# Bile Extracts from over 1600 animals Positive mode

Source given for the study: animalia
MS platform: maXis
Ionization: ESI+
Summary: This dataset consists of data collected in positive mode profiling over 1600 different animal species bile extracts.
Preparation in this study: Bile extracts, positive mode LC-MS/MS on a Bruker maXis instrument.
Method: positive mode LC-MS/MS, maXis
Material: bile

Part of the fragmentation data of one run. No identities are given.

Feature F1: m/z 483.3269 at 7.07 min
157.0141 6
159.0321 11
163.0025 12
167.0593 5
177.0434 5
181.0111 9
184.0730 11
199.0218 100
200.0281 9
223.0641 32
224.0640 16
225.0446 65
226.0447 35
227.0408 17
283.0185 5
283.0363 5
285.0182 5
299.0619 41
300.0597 32
301.0611 27
302.0577 6
483.3220 13

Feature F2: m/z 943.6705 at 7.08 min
181.0117 5
184.0747 8
199.0221 83
200.0260 5
217.0337 4
483.3260 100
484.3311 27
485.3330 6

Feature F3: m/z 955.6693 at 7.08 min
181.0113 6
184.0722 5
199.0220 69
200.0264 6
217.0322 79
218.0371 4
319.2969 9
483.3290 31
484.3330 8
495.3255 100
496.3318 26
497.3353 5

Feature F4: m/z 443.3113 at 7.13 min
107.0814 1
111.1230 1
143.0862 1
149.0502 2
159.0287 4
159.1163 1
165.0964 3
167.0543 7
177.0340 1
184.0756 3
188.0377 1
225.0421 5
227.0124 1
299.0501 1
340.9665 1
343.0050 4
359.0208 6
360.0256 1
429.3839 1
441.2170 2
441.2925 15
443.3110 100

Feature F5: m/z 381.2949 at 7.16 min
131.0884 3
151.0091 3
158.0903 3
159.1203 5
171.1174 4
174.1361 4
178.9858 4
179.0633 3
182.0991 6
185.1322 3
210.1273 32
211.1311 11
243.1789 9
253.1513 4
273.2316 5
287.1228 7
287.1587 24
288.1544 4
303.1316 5
379.2154 36
379.2924 9
381.2977 100

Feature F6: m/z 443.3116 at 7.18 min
119.0903 3
123.1169 3
143.0947 3
144.0719 5
147.0845 3
162.0796 3
163.0092 3
165.0914 3
167.0566 4
173.1326 3
184.0760 13
199.1286 3
219.2136 2
225.0481 3
315.0889 3
373.1551 3
373.1905 4
373.2184 5
374.1903 3
382.3506 3
441.2997 50
443.3117 100

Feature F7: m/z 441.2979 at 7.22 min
105.0725 20
117.0698 16
119.0899 30
129.0706 17
131.0870 29
132.1024 37
133.1015 22
143.0868 19
145.1031 23
147.1161 17
157.1014 22
159.1183 32
171.1170 27
183.1166 14
184.0776 14
185.1336 23
187.1154 15
187.1476 15
199.1494 16
227.1803 17
311.2307 19
441.3000 100

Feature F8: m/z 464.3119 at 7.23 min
109.1045 6
184.0732 32
207.0357 12
223.0631 65
224.0645 14
225.0447 96
226.0099 6
226.0452 22
227.0181 16
227.0407 13
281.0516 8
283.0340 14
284.0345 7
285.0110 15
287.0039 7
299.0628 100
300.0630 25
301.0617 21
302.0600 7
303.0187 6
351.2212 12
464.3095 92

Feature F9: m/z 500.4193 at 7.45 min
184.0746 8
216.1133 61
217.1199 15
459.2436 2
482.3092 2
482.4068 61
483.4134 21
484.4110 5
497.3483 2
500.4199 100

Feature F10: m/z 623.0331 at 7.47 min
165.0943 7
184.0725 14
269.9392 9
331.9541 13
351.9391 6
351.9603 8
352.9434 7
353.9597 7
393.9702 21
395.9704 8
413.9749 20
415.9723 13
455.9857 26
457.9704 6
475.9930 20
477.9887 38
478.9926 6
540.0054 98
541.0092 10
558.0168 29
559.0087 6
623.0353 100

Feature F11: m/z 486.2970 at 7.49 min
112.0865 5
143.0898 6
168.9682 4
173.1428 5
184.0744 100
185.0713 15
200.2082 5
206.1595 5
219.1257 6
231.1168 4
232.1710 5
362.2723 4
397.3073 4
457.3390 5
483.3056 5
484.3656 5
484.4169 11
486.2934 39

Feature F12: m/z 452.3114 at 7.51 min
95.0701 3
107.0900 3
113.0038 6
162.9861 3
169.0237 6
184.0725 4
184.0887 5
209.1300 4
212.0904 3
215.1804 3
250.0699 3
264.2708 3
294.2942 3
339.2691 3
341.2942 5
393.3653 3
410.2725 3
450.2972 3
452.3078 100

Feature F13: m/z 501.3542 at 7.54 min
105.0722 3
149.0557 3
149.1340 3
167.0606 4
173.1303 3
183.0568 3
184.0742 30
185.0740 7
201.1726 3
208.0579 4
216.1136 27
217.1153 8
339.2777 3
418.9824 8
465.2960 5
482.3223 4
482.4134 28
483.3915 10
484.4152 4
484.4522 4
499.3575 56
501.3500 100

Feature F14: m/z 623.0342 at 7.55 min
165.0924 17
184.0743 14
289.9432 11
331.9522 11
333.9483 8
351.9574 13
352.9463 6
353.9558 9
373.9593 6
393.9666 24
395.9672 7
413.9751 19
415.9691 10
455.9862 22
457.9861 10
475.9923 25
477.9890 36
540.0049 100
541.0113 19
558.0147 43
559.0245 8
623.0319 85

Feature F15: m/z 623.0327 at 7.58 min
165.0939 13
184.0726 9
269.9400 7
289.9412 10
290.9195 6
311.9487 8
329.9564 7
331.9552 13
351.9682 8
373.9579 7
393.9665 24
413.9765 10
415.9755 16
455.9871 22
457.9866 11
475.9919 25
477.9932 45
540.0069 100
541.0140 13
558.0162 38
559.0169 6
623.0318 90

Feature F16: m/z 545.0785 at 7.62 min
135.0070 3
146.9852 2
150.0659 2
164.1096 2
184.0505 3
184.0768 12
185.0726 2
199.1018 2
218.1323 3
315.2204 2
319.1389 2
345.2745 2
361.2668 2
367.2851 3
461.2691 3
482.4122 2
485.2614 2
487.2882 2
542.4623 4
543.3936 2
543.4834 3
545.0802 100

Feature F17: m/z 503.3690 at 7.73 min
95.0850 7
115.0867 6
128.0619 5
141.0243 12
142.0265 6
165.0909 7
177.0513 9
184.0740 17
204.1384 6
211.1529 9
215.1609 6
221.0918 5
265.1896 6
333.2545 5
425.3300 5
464.2964 7
465.2881 5
467.2854 9
485.3547 17
486.3844 7
501.3526 8
503.3711 100

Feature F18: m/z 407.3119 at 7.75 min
95.0702 11
105.0728 4
107.0601 4
107.0963 5
121.1070 8
137.0589 5
137.1337 4
149.1332 5
151.0777 6
157.1034 7
159.1181 6
177.1321 4
184.0735 100
185.0795 11
191.1039 4
233.1354 4
238.1618 4
245.2307 4
264.2659 49
265.2733 20
266.2649 4

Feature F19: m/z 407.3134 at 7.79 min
106.0762 5
107.0845 8
109.1076 5
111.1197 5
119.0891 5
121.0890 4
123.1109 5
125.0034 6
135.1206 5
137.1349 4
145.1020 6
147.1217 5
163.1517 4
184.0751 100
185.0785 8
203.1820 5
229.1888 4
257.1998 4
264.2334 8
264.2650 55
265.2698 8
368.3853 5

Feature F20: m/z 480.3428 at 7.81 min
102.0359 3
135.1195 6
154.0547 3
154.0805 4
161.0985 5
173.1437 4
184.0740 16
185.0681 4
201.1612 5
223.0592 6
224.0613 4
225.0383 6
227.0246 3
306.2135 4
325.2129 6
419.3409 4
438.2968 75
439.2953 16
440.2987 5
478.2784 4
478.3119 4
480.3434 100

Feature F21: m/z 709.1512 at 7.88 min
120.9667 10
184.0417 9
184.0741 100
185.0793 4
296.9980 10
385.2336 4
707.1628 5
707.1950 5
709.1471 61

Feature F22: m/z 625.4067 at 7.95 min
184.0695 6
199.0231 35
200.0248 7
217.0311 43
331.9555 5
393.9656 5
413.9745 5
415.9670 4
449.3752 67
450.3709 19
455.9861 7
475.9881 7
477.9776 5
539.8995 3
540.0098 23
541.0024 8
558.0155 4
621.8647 3
621.9082 5
622.0250 100
623.0386 42
625.4058 16

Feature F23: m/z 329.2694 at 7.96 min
96.0847 6
119.0868 5
125.0030 15
168.0486 6
184.0341 7
184.0724 100
185.0674 5
236.2473 11
237.2444 5
252.0425 5
264.2689 38
265.2704 17
327.0673 8

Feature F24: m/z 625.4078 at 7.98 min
184.0744 7
199.0153 7
217.0353 9
287.9452 4
289.9465 3
393.9488 4
393.9753 4
413.9669 8
449.3704 19
450.3720 7
455.9895 6
475.9940 7
477.9913 11
478.9867 4
540.0076 19
541.0061 4
558.0100 9
559.0370 3
560.2603 3
622.0301 100
623.0328 32
625.4100 6

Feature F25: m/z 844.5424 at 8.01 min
146.9832 5
184.0742 100
185.0790 7
661.4794 20
662.4880 11
663.4866 6
785.4745 11
786.4799 7
844.5437 7

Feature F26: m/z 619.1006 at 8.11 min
269.9337 1
272.9384 1
289.9487 1
331.9604 2
333.9559 1
351.9523 1
391.9757 1
393.9678 4
411.9807 1
413.9718 1
414.9606 1
415.9632 2
455.9888 2
457.9814 1
475.9537 1
475.9915 3
477.9935 4
539.8784 1
540.0054 17
541.0028 1
558.0140 8
619.0981 100

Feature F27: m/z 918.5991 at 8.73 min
133.1024 3
145.1048 3
146.9832 12
184.0764 8
401.3034 8
733.5184 8
734.5190 3
735.3686 5
735.5327 100
736.4233 5
736.5328 53
737.5273 11
738.5076 3
857.5040 3
859.4179 6
859.5279 51
860.5281 24
861.5386 8
918.5966 31

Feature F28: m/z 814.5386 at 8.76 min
146.9837 8
184.0745 100
185.0792 6
631.4724 10
632.4683 4
633.4783 4
643.4700 5
755.4600 9
756.4648 5
757.4714 6
767.4645 6
802.5328 3
804.5576 5
814.5359 16

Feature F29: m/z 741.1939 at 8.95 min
149.0455 11
167.0568 53
168.0588 6
184.0746 17
225.0444 24
239.0953 37
240.0946 7
281.0520 12
285.0096 10
299.0606 100
300.0615 28
301.0576 13
341.0165 5
344.9768 18
345.9760 5
355.0692 12
359.0275 54
360.0261 15
361.0230 10
415.0348 18
416.0349 8
559.4622 6

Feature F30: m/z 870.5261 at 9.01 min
146.9827 63
184.0152 7
184.0748 40
313.2685 10
487.2252 7
597.4869 13
598.4708 7
619.3631 11
619.4736 88
620.4687 39
621.4771 13
686.5225 8
743.4611 58
744.2914 7
744.4514 27
744.4855 25
745.4838 12
802.5390 100
803.4690 11
803.5536 35
804.5452 14
810.4998 9
